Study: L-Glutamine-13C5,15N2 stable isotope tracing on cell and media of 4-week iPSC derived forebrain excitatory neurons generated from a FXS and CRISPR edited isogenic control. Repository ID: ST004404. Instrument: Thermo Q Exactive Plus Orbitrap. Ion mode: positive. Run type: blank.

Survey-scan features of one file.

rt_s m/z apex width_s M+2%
928 162.113 5.0e4 39 -
928 146.926 4.3e4 15 -
928 145.986 3.8e4 23 -
930 452.881 7.8e4 91 -
930 97.065 6.3e4 42 -
930 150.074 4.8e4 25 -
930 180.138 4.4e4 29 -
930 147.085 4.4e4 15 -
930 208.939 4.1e4 12 -
930 126.075 4.1e4 17 -
930 285.200 3.6e4 26 -
931 198.001 5.5e4 97 -
931 195.138 5.1e4 58 -
931 179.118 4.7e4 41 -
931 209.165 4.4e4 42 -
931 209.190 3.7e4 13 -
931 196.133 3.4e4 15 -
932 84.064 5.6e4 38 -
932 115.076 4.5e4 13 -
932 358.233 4.1e4 25 -
932 365.207 3.5e4 6 -
935 121.076 5.5e4 41 -
935 274.994 4.7e4 33 -
935 144.077 4.7e4 16 -
935 203.184 4.0e4 33 -
937 107.086 4.5e4 13 -
937 201.123 3.8e4 28 -
937 121.973 3.6e4 10 -
938 197.017 1.1e5 76 -
938 160.901 4.2e4 17 -
938 120.102 3.6e4 9 -
938 105.074 3.5e4 10 -
940 215.158 5.4e4 17 -
940 240.143 4.8e4 44 -
940 163.087 4.6e4 54 -
940 185.184 4.4e4 15 -
940 110.097 4.0e4 15 -
940 273.960 4.0e4 20 -
940 105.103 3.4e4 7 -
941 128.090 5.3e4 16 -
941 221.023 5.0e4 15 -
941 212.128 4.2e4 20 -
943 114.105 5.7e4 16 -
943 105.070 4.7e4 22 -
943 175.098 3.9e4 17 -
943 157.989 3.8e4 20 -
944 219.983 5.6e4 67 -
944 179.118 4.6e4 16 -
944 139.098 4.2e4 16 -
944 150.103 4.2e4 9 -
944 200.165 4.2e4 20 -
944 217.191 4.1e4 15 -
944 226.180 3.8e4 6 -
944 179.093 3.6e4 12 -
945 374.903 1.4e5 147 -
945 170.081 5.2e4 116 -
947 398.265 4.3e4 51 -
947 234.149 3.8e4 15 -
948 133.086 6.2e4 46 -
948 102.067 5.2e4 29 -
948 209.154 4.4e4 10 -
948 198.149 3.6e4 13 -
950 375.937 8.3e4 173 -
950 181.122 5.3e4 92 -
950 192.102 4.6e4 22 -
950 185.165 4.5e4 36 -
950 108.056 4.5e4 29 -
950 260.912 3.5e4 20 -
951 232.170 4.7e4 64 -
951 149.096 4.4e4 33 -
951 145.986 4.1e4 16 -
951 337.172 3.5e4 10 -
953 183.102 4.6e4 25 -
953 224.165 4.1e4 15 -
953 218.955 3.9e4 15 -
954 164.930 1.2e5 150 -
954 208.170 5.7e4 76 -
954 182.081 5.6e4 136 -
954 159.157 4.2e4 48 -
954 297.242 4.1e4 16 -
954 116.082 3.9e4 25 -
956 163.087 4.0e4 10 -
956 180.138 3.8e4 12 -
956 173.137 3.2e4 12 -
957 202.922 2.0e5 64 -
957 187.144 5.3e4 78 -
957 185.129 5.0e4 65 -
957 316.188 3.9e4 22 -
957 120.102 3.9e4 13 -
957 392.287 3.8e4 10 -
957 159.169 3.6e4 16 -
959 383.217 4.6e4 19 -
959 183.149 4.3e4 12 -
959 168.113 4.2e4 12 -
960 132.077 5.9e4 183 -
960 209.154 5.1e4 13 -
960 142.098 4.3e4 7 -
960 146.926 4.3e4 33 -
960 227.937 4.2e4 16 -
961 139.123 1.0e6 83 -
961 162.929 7.0e4 163 -
961 374.856 4.8e4 17 -
961 362.898 4.7e4 31 -
963 195.088 5.9e4 20 -
963 389.345 5.0e4 25 -
963 188.092 4.8e4 32 -
963 237.196 4.7e4 29 -
963 400.857 4.7e4 20 -
963 209.165 4.5e4 15 -
964 96.081 9.3e5 138 -
964 186.944 4.3e5 179 -
964 291.640 5.9e4 15 -
964 128.090 5.2e4 9 -
964 284.927 4.7e4 23 -
964 221.017 4.3e4 15 -
964 141.091 3.8e4 7 -
964 422.865 3.6e4 10 -
966 188.942 7.2e4 87 -
966 211.108 5.5e4 30 -
966 135.081 4.9e4 39 -
966 182.093 4.8e4 48 -
966 212.033 4.5e4 12 -
966 121.973 3.3e4 13 -
967 226.937 2.7e5 54 -
967 378.874 5.3e4 13 -
967 266.929 4.4e4 13 -
969 161.999 6.9e4 52 -
969 157.989 4.8e4 15 -
969 212.128 4.2e4 19 -
970 296.926 1.2e5 52 -
970 187.945 6.0e4 60 -
970 194.154 4.8e4 57 -
970 196.126 4.7e4 15 -
972 308.886 7.8e4 39 -
972 226.904 5.7e4 38 -
972 186.912 4.6e4 20 -
972 185.184 4.3e4 31 -
972 189.123 4.1e4 13 -
973 212.085 4.7e4 9 -
973 198.149 3.6e4 22 -
975 184.889 6.2e4 28 -
975 123.067 3.6e4 13 -
976 160.902 4.5e4 7 -
976 164.092 4.4e4 17 -
976 84.064 4.2e4 13 -
977 144.928 5.5e5 180 -
977 74.101 8.5e4 32 -
977 175.123 3.7e4 13 -
977 358.234 3.5e4 12 -
979 160.965 6.1e4 81 -
979 178.098 3.8e4 9 -
980 250.892 1.4e5 35 -
980 228.934 5.1e4 41 -
980 159.169 4.0e4 13 -
980 237.196 3.9e4 12 -
982 218.949 6.9e4 48 -
982 414.849 4.6e4 7 -
